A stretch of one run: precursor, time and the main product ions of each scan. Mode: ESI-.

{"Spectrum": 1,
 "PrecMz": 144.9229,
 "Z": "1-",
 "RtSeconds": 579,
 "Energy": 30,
 "mz": [50.5524, 52.9161, 114.6623, 115.9196],
 "RelativeIntensity": [57.1, 66.6, 60.9, 100.0]}

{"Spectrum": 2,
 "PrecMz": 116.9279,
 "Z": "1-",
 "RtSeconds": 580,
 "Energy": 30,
 "mz": [83.9296, 99.9259, 111.0993, 116.9279],
 "RelativeIntensity": [1.1, 25.6, 1.2, 100.0]}

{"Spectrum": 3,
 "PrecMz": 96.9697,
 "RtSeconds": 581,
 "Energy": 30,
 "mz": [78.9589, 96.9694],
 "RelativeIntensity": [100.0, 9.9]}

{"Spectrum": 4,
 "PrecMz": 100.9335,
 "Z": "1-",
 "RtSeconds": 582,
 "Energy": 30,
 "mz": [59.5215, 60.6183, 75.4779, 80.3194, 93.5039, 100.9332],
 "RelativeIntensity": [9.3, 9.9, 9.0, 9.1, 8.3, 100.0]}

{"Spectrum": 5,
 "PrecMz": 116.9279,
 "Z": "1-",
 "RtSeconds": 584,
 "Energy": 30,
 "mz": [85.1656, 99.9259, 116.9279],
 "RelativeIntensity": [1.1, 28.6, 100.0]}

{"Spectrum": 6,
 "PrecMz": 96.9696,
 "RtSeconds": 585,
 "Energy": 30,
 "mz": [78.9591, 96.9695],
 "RelativeIntensity": [100.0, 9.4]}

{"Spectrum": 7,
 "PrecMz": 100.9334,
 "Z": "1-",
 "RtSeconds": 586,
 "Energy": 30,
 "mz": [62.9477, 100.9334],
 "RelativeIntensity": [8.2, 100.0]}

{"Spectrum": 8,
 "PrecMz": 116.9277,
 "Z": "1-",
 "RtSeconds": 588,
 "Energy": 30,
 "mz": [73.0294, 99.9257, 116.9277],
 "RelativeIntensity": [1.2, 22.0, 100.0]}

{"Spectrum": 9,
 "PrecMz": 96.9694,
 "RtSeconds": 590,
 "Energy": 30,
 "mz": [78.9590, 96.9696],
 "RelativeIntensity": [100.0, 10.1]}

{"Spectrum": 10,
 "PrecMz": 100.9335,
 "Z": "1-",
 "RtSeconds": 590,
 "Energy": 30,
 "mz": [99.9257, 100.9258, 100.9331],
 "RelativeIntensity": [100.0, 16.9, 95.7]}

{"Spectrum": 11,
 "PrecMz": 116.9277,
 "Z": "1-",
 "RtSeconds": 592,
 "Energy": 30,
 "mz": [88.9568, 97.9119, 99.9257, 116.9277],
 "RelativeIntensity": [1.2, 1.0, 27.5, 100.0]}

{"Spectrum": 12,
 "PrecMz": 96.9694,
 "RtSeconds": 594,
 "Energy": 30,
 "mz": [78.9590, 96.9695],
 "RelativeIntensity": [100.0, 11.3]}

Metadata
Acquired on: Thermo Q Exactive HF hybrid Orbitrap
Sample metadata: run type: pooled QC; material: HEK cells; chromatography: HILIC; XBridge BEH Amide (100 x 2.1mm,2.5um)
Project: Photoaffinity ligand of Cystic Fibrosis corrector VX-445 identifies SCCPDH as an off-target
